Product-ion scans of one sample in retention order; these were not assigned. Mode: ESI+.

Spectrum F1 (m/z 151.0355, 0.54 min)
146.029 5
130.015 6
129.023 11
128.019 53
123.015 16
118.034 8
111.010 9
110.008 25
107.001 5
106.004 6
105.003 50
101.024 5
100.025 21
96.987 21
87.992 5
86.993 100
82.014 20

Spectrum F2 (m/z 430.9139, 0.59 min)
366.107 8
365.105 100
267.045 66
226.950 7
164.920 19
158.964 16
147.003 5
104.992 4
90.976 15

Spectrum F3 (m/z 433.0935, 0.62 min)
366.111 14
365.106 100
268.050 7
267.045 69
245.051 6
203.053 4
177.014 7
147.003 7
104.991 6

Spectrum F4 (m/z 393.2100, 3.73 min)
393.209 100
136.076 4
120.081 15
86.096 5

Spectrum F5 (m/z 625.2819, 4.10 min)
623.031 26
622.028 100
558.015 4
540.005 12
477.989 5
316.137 5
315.134 6

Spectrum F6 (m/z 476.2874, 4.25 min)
476.290 7
289.131 5
288.135 8
265.106 16
260.139 7
235.145 6
217.132 6
207.095 14
206.092 100
203.116 7
185.163 15
172.134 7
166.088 5
143.117 5
136.076 31
131.117 12
129.101 6
120.079 7
100.049 10

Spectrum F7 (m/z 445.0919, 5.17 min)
445.092 100
383.092 3
356.103 4
355.097 14
327.104 2
299.107 3
281.097 2
261.033 4
260.031 23
259.022 18
245.044 5
237.054 2
232.034 5
231.028 25
213.016 2
201.054 10
200.046 3
199.038 2
191.033 2
189.017 2
187.038 3
186.065 5
185.058 5
174.062 3
173.059 15
171.043 2
163.040 2
147.045 2

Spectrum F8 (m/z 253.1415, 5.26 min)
251.081 100
250.074 36
224.088 7
223.087 25
196.076 6
195.091 5

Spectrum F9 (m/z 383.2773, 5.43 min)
383.277 100
365.266 12
201.135 2

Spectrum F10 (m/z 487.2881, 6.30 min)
487.288 100
300.261 4
299.259 14
155.011 3
123.082 2

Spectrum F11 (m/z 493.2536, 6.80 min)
493.252 70
475.241 10
419.218 10
402.218 6
401.207 16
374.226 13
353.304 27
339.248 11
313.275 13
300.262 9
299.258 84
269.041 10
239.235 6
195.002 100
184.073 41
176.992 55
120.002 6
104.106 9

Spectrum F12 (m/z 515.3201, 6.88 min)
515.320 100
513.310 2
424.196 3
423.190 20
198.974 12

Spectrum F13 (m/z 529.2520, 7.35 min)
529.250 37
473.297 5
438.203 16
437.205 100
355.303 6
354.302 8
343.314 6
342.309 37
341.306 95
216.983 8
198.975 88
173.020 16
155.009 18
98.985 4
88.038 8

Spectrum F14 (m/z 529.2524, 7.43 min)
529.252 32
438.207 24
437.204 100
342.305 15
341.304 23
198.974 85
195.001 4
155.008 4

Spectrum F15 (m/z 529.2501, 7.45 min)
529.253 32
438.209 13
437.204 100
354.297 5
342.305 9
341.303 18
285.244 5
216.987 7
198.974 75
195.003 6
155.012 6

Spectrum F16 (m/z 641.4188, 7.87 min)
641.418 100
639.391 2
520.508 2
502.492 2
313.272 7
311.190 3
280.266 2

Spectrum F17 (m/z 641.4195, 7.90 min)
641.417 100
639.407 3
623.409 3
313.271 3
264.269 3
184.888 3

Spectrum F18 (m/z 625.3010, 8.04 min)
625.304 13
623.030 27
622.029 100
558.022 5
540.006 14
477.990 6
475.996 4
455.985 4
393.972 5

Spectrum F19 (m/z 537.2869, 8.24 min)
537.286 100
535.336 7
522.259 6
511.297 5
510.289 13
509.290 35
494.254 3
449.239 4
437.273 14
435.216 3
422.245 4
313.273 3
282.279 6
195.006 4
184.890 6

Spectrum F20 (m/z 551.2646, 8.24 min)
551.264 100
549.253 18
548.291 4
548.239 4
524.273 11
523.270 28
521.255 5
495.275 3
369.338 3
142.938 5
107.968 3

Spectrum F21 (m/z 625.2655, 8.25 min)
625.265 5
623.031 28
622.029 100
558.015 5
540.006 13
477.989 5
393.971 5

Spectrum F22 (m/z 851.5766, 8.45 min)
851.577 100
849.567 4
670.609 2
341.303 2
184.074 3

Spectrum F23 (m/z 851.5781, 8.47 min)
851.582 100
849.564 4
301.213 2
184.073 5
80.947 2

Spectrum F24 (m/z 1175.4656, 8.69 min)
591.256 9
590.248 24
589.245 65
588.233 38
587.229 100

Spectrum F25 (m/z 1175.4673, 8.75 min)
591.251 8
590.247 16
589.243 59
588.234 43
587.229 100

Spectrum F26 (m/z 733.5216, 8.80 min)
733.529 6
715.506 11
697.500 6
507.366 5
443.272 8
426.248 6
425.264 5
380.241 5
362.231 11
336.254 6
328.245 6
273.257 4
272.258 20
215.066 5
198.043 6
185.078 5
184.073 100
134.044 7

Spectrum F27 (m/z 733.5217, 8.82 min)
716.516 6
715.510 9
697.508 4
426.252 4
425.265 6
408.240 5
362.235 9
282.240 4
273.264 6
272.260 12
185.076 8
184.073 100
180.027 4
134.045 6

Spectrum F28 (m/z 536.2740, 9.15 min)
536.275 39
534.258 63
533.254 100
518.232 6
507.273 4
505.255 4
461.266 12
460.261 22
445.241 5

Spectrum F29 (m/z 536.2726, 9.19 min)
536.275 61
534.257 71
533.252 100
519.231 5
518.228 10
517.224 5
507.277 6
461.264 15
460.261 23
446.244 5
445.237 14
435.253 5
282.280 9
184.887 5

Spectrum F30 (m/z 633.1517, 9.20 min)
633.149 100
631.466 3
495.497 4
494.493 10
361.032 3
358.069 3
357.071 6
328.241 3
223.062 2

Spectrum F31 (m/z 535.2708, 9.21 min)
535.269 76
533.254 100
532.241 62
519.234 7
518.232 6
507.277 5
505.256 4
461.272 10
460.261 27
459.249 7
445.235 9

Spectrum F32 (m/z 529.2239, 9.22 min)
529.224 100
518.235 1
516.218 1
513.233 1
511.219 1
503.239 1
503.210 1
501.231 2
486.197 1
485.236 1
484.223 1
483.220 1
470.218 1
469.207 1
461.269 1
460.256 2
459.250 4
458.245 6
457.236 6
456.231 14
455.225 1
445.238 1
444.229 1
443.218 1
442.215 5
441.211 4
427.199 1
184.889 1

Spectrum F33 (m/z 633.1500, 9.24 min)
633.151 100
495.492 6
494.492 19
361.024 3
357.065 4
223.065 2
184.890 4

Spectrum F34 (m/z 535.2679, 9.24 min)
535.270 100
533.253 84
532.240 50
518.236 8
517.228 5
507.273 4
505.261 4
461.268 9
460.262 20
459.250 8

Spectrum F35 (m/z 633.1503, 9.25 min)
633.150 100
495.502 3
494.492 11
476.487 3
358.067 5
357.068 5
355.068 3
299.059 4
287.011 3

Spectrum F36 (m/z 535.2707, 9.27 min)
535.271 100
533.256 53
532.239 27
519.236 2
518.236 7
507.274 4
476.257 3
463.280 3
461.266 5
460.260 13
459.246 6
445.235 4
435.260 3
260.238 4
184.890 5

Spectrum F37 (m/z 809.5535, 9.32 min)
809.550 68
664.510 4
185.075 7
184.073 100

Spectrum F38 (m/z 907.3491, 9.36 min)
907.350 100
515.198 1

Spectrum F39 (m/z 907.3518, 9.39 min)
907.351 100
515.190 1

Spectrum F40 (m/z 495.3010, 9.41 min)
495.300 100
184.888 10
184.074 3

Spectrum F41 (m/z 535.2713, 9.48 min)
535.271 100
533.255 48
533.154 4
532.239 15
518.233 4
507.275 7
496.298 4
495.301 20
476.246 4
460.259 11
459.252 4
365.101 6
299.305 6
282.278 6
281.296 4
262.251 4
184.888 9

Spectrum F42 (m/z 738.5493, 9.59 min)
738.550 100
736.610 6
736.526 2
735.549 3
683.504 1
405.273 7
352.803 1
184.074 10

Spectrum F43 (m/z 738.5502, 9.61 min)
738.548 100
736.606 7
736.536 4
405.274 3
401.295 10
244.842 3
242.848 3
200.952 3
184.887 3
184.073 21

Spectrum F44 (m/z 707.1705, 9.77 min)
707.170 100
705.552 2
705.386 2
431.078 2
372.093 2
357.069 4
356.071 2
355.076 2
299.062 4
287.003 2
284.818 2
223.062 2
216.924 2
184.075 6
83.061 2
80.947 2

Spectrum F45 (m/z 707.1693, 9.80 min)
707.168 100
446.715 1
359.031 2
357.073 2
356.070 2
216.921 3
184.890 1
184.073 7

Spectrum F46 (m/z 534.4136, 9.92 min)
534.414 100
532.241 17
531.237 26
460.261 8
457.309 9
334.233 5
320.218 6
282.284 5
226.952 5
196.974 8
184.887 7

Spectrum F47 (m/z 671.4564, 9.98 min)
671.458 100
643.456 5
642.450 31
641.448 66
526.422 8
444.263 3
443.253 8
415.316 4
414.236 5
413.238 19
399.228 6
381.249 4
299.273 3
287.192 3
273.179 10
216.921 3
184.888 7
120.005 4

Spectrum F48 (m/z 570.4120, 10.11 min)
570.412 100
568.570 3
568.463 5
357.223 8
356.217 47
344.207 3
343.206 10
342.202 56
328.185 6
310.236 3
284.814 4
282.283 3
226.952 6
200.953 5
184.887 6
176.066 5

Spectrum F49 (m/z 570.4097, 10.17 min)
570.409 100
357.218 5
356.217 28
344.210 3
343.204 10
342.202 46
282.278 3
200.953 2
184.892 2

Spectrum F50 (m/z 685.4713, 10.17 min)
685.472 100
657.468 8
656.469 28
655.464 57
570.408 8
540.436 8
444.251 3
443.249 7
415.243 3
414.241 8
413.239 27
381.249 3
359.266 3
356.215 3
287.202 9
286.213 3
226.950 3
218.920 3
216.923 8
150.013 4

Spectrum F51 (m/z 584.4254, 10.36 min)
584.426 100
357.217 7
356.217 34
343.203 5
342.202 50

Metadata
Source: Kyphosus
MS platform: maXis
Material: gut digesta
Extract: 50% MeOH/H2O
Gut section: hindgut 3
Method: polar C18, ESI positive, DDA, maXis HD
Dataset: Fishgut Samples from Kona June 2019
